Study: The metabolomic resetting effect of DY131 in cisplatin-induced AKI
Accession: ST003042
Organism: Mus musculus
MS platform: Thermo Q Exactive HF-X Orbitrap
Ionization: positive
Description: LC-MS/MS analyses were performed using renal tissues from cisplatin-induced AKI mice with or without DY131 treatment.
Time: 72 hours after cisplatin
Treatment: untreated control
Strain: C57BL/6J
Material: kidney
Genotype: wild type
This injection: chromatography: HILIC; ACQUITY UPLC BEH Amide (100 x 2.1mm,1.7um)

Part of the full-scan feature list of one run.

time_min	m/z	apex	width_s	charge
7.15	219.1	5.1e5	8	-
7.15	256.1	3.8e5	7	-
7.18	162.1	4.1e6	4	1
7.18	304.1	2.0e6	5	1
7.18	144.1	9.3e5	4	-
7.18	233.1	4.5e5	6	-
7.20	306.2	2.3e6	4	1
7.20	470.0	1.5e6	5	1
7.20	301.1	3.6e5	7	-
7.23	241.1	2.5e6	4	-
7.24	110.1	9.3e5	29	-
7.24	195.1	7.3e5	22	-
7.24	200.0	3.7e5	4	-
7.28	156.1	4.1e6	29	1
7.28	261.1	2.1e6	4	1
7.28	245.1	1.0e6	4	-
7.28	286.1	6.8e5	8	1
7.29	344.1	6.2e5	4	1
7.29	350.2	4.2e5	5	-
7.34	227.1	6.2e5	4	1
7.39	205.1	7.6e6	5	1
7.39	229.1	2.4e6	4	1
7.39	188.1	3.8e5	5	-
7.40	560.1	1.9e6	5	1
7.42	182.1	5.5e5	8	1
7.45	562.1	1.1e6	4	-
7.47	360.1	1.4e6	4	1
7.50	143.1	3.0e6	18	-
7.50	426.0	4.8e5	6	1
7.50	370.1	3.8e5	5	1
7.53	348.1	1.7e7	6	1
7.53	136.1	4.5e6	76	-
7.53	332.1	9.9e5	3	-
7.53	347.2	8.4e5	4	-
7.54	276.1	1.3e6	5	1
7.56	241.0	3.0e6	9	1
7.56	173.0	2.2e6	5	-
7.56	138.1	1.4e6	5	1
7.56	99.0	1.1e6	5	-
7.56	333.1	1.0e6	5	1
7.56	140.0	6.7e5	5	-
7.56	608.1	6.6e5	5	-
7.57	204.1	2.2e6	5	-
7.57	186.1	1.1e6	5	1
7.57	144.1	4.9e5	5	-
7.57	96.0	4.6e5	18	-
7.59	261.1	1.4e6	5	1
7.61	664.1	3.8e6	5	1
7.62	361.1	6.2e5	6	-
7.70	345.1	2.6e6	3	1
7.70	325.0	4.2e5	5	-
7.73	247.1	1.4e7	8	1
7.73	345.1	4.0e6	4	1
7.73	489.1	1.8e6	4	1
7.73	363.1	9.1e5	6	-
7.73	180.1	6.3e5	4	-
7.79	358.1	3.0e6	4	1
7.79	137.0	2.0e6	5	-
7.79	345.1	1.8e6	6	-
7.79	349.1	1.3e6	5	1
7.81	143.1	2.2e6	10	-
7.81	586.2	5.2e5	5	1
7.82	237.1	4.1e5	10	-
7.92	234.1	1.3e6	5	-
7.96	112.1	5.4e5	6	-
7.96	324.1	4.9e5	5	1
7.98	180.0	1.0e6	15	-
8.00	428.0	1.3e6	5	1
8.01	234.1	1.3e7	5	1
8.01	123.1	5.8e6	6	-
8.03	380.1	3.7e5	5	-
8.06	142.0	1.2e7	6	-
8.06	327.1	9.3e5	5	1
8.06	283.0	6.6e5	6	-
8.06	277.1	6.3e5	4	1
8.10	335.1	1.4e6	6	1
8.12	234.1	2.7e6	5	-
8.12	290.1	9.2e5	5	-
8.12	223.1	8.5e5	6	1
8.12	305.1	5.5e5	4	1
8.12	112.1	5.5e5	7	-
8.20	247.1	8.1e6	7	1
8.21	234.1	2.8e6	5	-
8.27	262.0	4.0e6	11	1
8.27	286.1	4.8e5	11	-
8.29	184.1	1.1e8	9	1
8.29	367.1	2.0e6	6	1
8.29	125.0	7.1e5	8	-
8.29	206.1	6.4e5	8	-
8.29	86.1	4.2e5	9	-
8.30	304.1	3.7e5	8	-
8.32	338.1	5.7e5	5	-
8.32	319.2	5.0e5	6	1
8.37	128.1	4.0e5	7	-
8.38	378.0	4.2e5	4	-
8.40	389.1	7.4e5	6	1
8.49	234.1	3.9e6	6	1
8.51	195.1	5.0e5	10	-
8.52	203.1	7.7e5	8	1
8.52	128.1	7.0e5	32	-
8.52	345.1	4.6e5	8	1
8.54	243.1	2.5e6	8	1
8.57	143.1	5.6e5	13	-
8.76	242.6	2.2e6	5	-
8.82	175.1	1.0e7	12	1
8.95	147.1	3.3e6	7	-
8.95	130.1	1.3e6	8	1
8.95	84.1	4.7e5	8	1
8.95	174.1	4.7e5	8	-
8.98	189.2	1.5e6	3	1
9.11	161.1	4.5e5	7	-
9.14	246.2	6.2e6	4	-
9.20	357.2	4.5e5	7	1
9.56	206.2	4.0e5	11	-
9.57	184.1	6.9e5	11	-
9.78	184.1	5.5e5	10	-
9.94	226.2	7.6e5	61	1
9.95	208.2	5.2e5	78	-
9.97	169.1	5.8e5	93	-
11.30	87.1	5.6e5	36	-
